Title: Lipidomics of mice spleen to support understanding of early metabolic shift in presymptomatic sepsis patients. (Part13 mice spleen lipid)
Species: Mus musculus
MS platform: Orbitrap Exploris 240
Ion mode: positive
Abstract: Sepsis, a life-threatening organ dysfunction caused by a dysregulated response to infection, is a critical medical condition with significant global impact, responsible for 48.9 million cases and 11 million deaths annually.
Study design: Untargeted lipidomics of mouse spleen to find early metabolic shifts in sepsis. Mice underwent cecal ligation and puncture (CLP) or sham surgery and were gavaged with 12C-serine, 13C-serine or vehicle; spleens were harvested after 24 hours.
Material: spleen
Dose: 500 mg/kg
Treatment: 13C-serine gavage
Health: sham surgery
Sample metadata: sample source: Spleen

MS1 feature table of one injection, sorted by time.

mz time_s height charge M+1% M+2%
1211.840 994 9.2e5 2 165 -
1211.340 994 3.7e5 - - -
888.802 994 2.1e5 1 65 -
954.835 995 1.8e5 1 64 -
1047.316 997 1.8e5 2 179 -
1248.850 1000 7.1e5 2 167 -
1248.349 1000 2.9e5 - - -
871.715 1000 1.8e6 1 64 25
892.833 1000 1.8e6 1 61 -
891.814 1000 2.2e5 - - -
917.827 1000 2.1e5 - - -
918.849 1001 2.0e6 1 66 25
880.832 1001 1.6e6 1 62 16
829.725 1001 1.0e6 1 60 21
866.818 1001 4.4e5 1 75 20
452.395 1001 2.2e5 - - -
907.773 1002 1.9e6 1 66 20
923.746 1002 1.2e6 1 69 21
944.865 1002 9.7e5 1 63 38
930.847 1002 7.7e5 1 53 -
928.832 1002 6.2e5 1 63 -
845.701 1002 4.1e5 1 57 26
203.086 1002 2.2e5 - - -
984.895 1003 3.0e5 1 66 41
1084.827 1003 2.5e5 2 158 -
933.790 1003 1.8e5 1 59 -
745.548 1003 1.7e5 - - -
1285.860 1005 4.9e5 2 175 -
1285.360 1005 1.8e5 - - -
843.742 1009 2.1e5 1 52 -
1121.836 1009 1.8e5 2 148 -
894.849 1010 4.2e5 1 64 28
838.786 1010 5.3e5 1 53 18
1322.869 1010 3.5e5 2 182 -
864.800 1010 2.4e5 1 59 -
890.815 1010 1.9e5 - - -
703.710 1011 2.1e5 1 42 -
1332.317 1012 1.2e6 - - -
680.633 1012 9.0e5 1 45 13
1354.251 1012 7.3e5 1 93 47
1026.995 1012 5.5e5 1 87 33
1316.295 1012 5.0e5 1 115 49
696.607 1012 3.5e5 1 47 -
674.672 1012 2.4e5 - - -
1337.257 1012 4.3e5 - - -
700.598 1012 3.6e5 - - -
1326.279 1012 3.3e5 1 102 47
548.504 1012 2.5e5 - - -
774.691 1012 2.5e5 - - -
338.342 1012 1.7e5 - - -
1331.231 1013 1.7e5 1 69 -
1359.878 1015 2.0e5 2 218 -
1158.847 1015 1.6e5 2 160 -
930.848 1016 2.2e5 1 67 -
878.817 1017 1.2e6 1 61 -
904.833 1017 1.1e6 1 60 -
934.879 1017 7.8e5 1 67 25
960.896 1017 6.3e5 1 68 29
883.773 1017 5.9e5 1 61 21
909.789 1017 5.1e5 1 57 22
925.763 1017 2.8e5 1 57 -
899.746 1017 2.6e5 1 71 25
920.864 1017 2.6e5 1 72 -
946.880 1017 2.1e5 1 68 29
852.802 1018 8.7e5 1 67 21
908.864 1018 5.7e5 1 70 18
857.757 1018 5.1e5 1 56 22
873.732 1018 1.9e5 1 65 -
932.861 1018 1.8e5 1 62 -
1196.354 1020 1.8e5 2 124 -
866.817 1025 1.6e5 1 65 -
1028.953 1031 2.1e5 1 80 34
906.848 1032 1.8e5 1 73 -
880.833 1033 6.3e5 1 56 20
936.896 1033 3.9e5 1 83 26
885.789 1033 3.1e5 1 61 21
1279.181 1044 1.7e5 1 97 47
964.926 1047 2.7e5 1 64 26
913.821 1047 1.8e5 1 82 -
908.863 1048 3.7e5 1 67 23
936.895 1061 1.6e5 1 71 -
1195.125 1067 4.6e5 1 97 48
1263.187 1081 9.6e5 1 98 49
473.377 1081 2.3e5 1 39 -
459.362 1081 2.0e5 - - -
1284.116 1081 1.8e5 1 111 71
1331.249 1095 3.1e5 1 109 52
371.240 1119 4.2e5 - - -
487.393 1135 1.8e5 - - -
488.301 1162 1.8e5 - - -
228.105 1197 8.1e5 - - -
722.582 1211 2.0e5 - - -
243.942 1218 2.3e5 - - -
721.579 1224 4.0e5 - - -
216.923 1258 3.1e5 - - -
360.363 1259 1.5e6 - - -
304.300 1259 3.3e5 1 31 -
217.105 1259 3.3e5 - - -
420.885 1259 1.7e5 - - -
310.009 1260 1.6e5 - - -
295.957 1260 5.9e5 - - -
488.301 1260 4.9e5 - - -
272.944 1260 4.6e5 1 18 16
415.212 1260 2.0e5 - - -
226.952 1261 1.3e6 1 3 -
430.914 1261 6.4e5 - - -
566.889 1261 3.4e5 - - -
702.864 1261 2.1e5 - - -
612.882 1261 1.9e5 - - -
279.179 1261 1.8e5 - - -
544.894 1261 1.8e5 - - -
497.480 1261 1.8e5 2 64 -
446.888 1261 1.8e5 - - -
362.926 1262 4.4e5 - - -
395.411 1262 4.0e5 1 26 -
498.901 1262 3.9e5 - - -
424.897 1262 2.8e5 - - -
408.919 1262 2.7e5 1 20 17
634.876 1262 2.7e5 - - -
242.925 1262 2.6e5 - - -
304.895 1262 2.2e5 - - -
628.859 1262 1.9e5 - - -
770.851 1262 1.6e5 - - -
288.922 1262 8.0e5 1 5 -
492.884 1262 2.2e5 - - -
560.871 1262 1.8e5 - - -
220.935 1263 1.7e5 - - -
736.543 1268 1.8e5 - - -
379.014 1275 5.5e5 - - -
736.543 1275 2.9e5 1 54 -
388.394 1303 2.4e5 1 29 -
415.211 1303 1.8e5 - - -
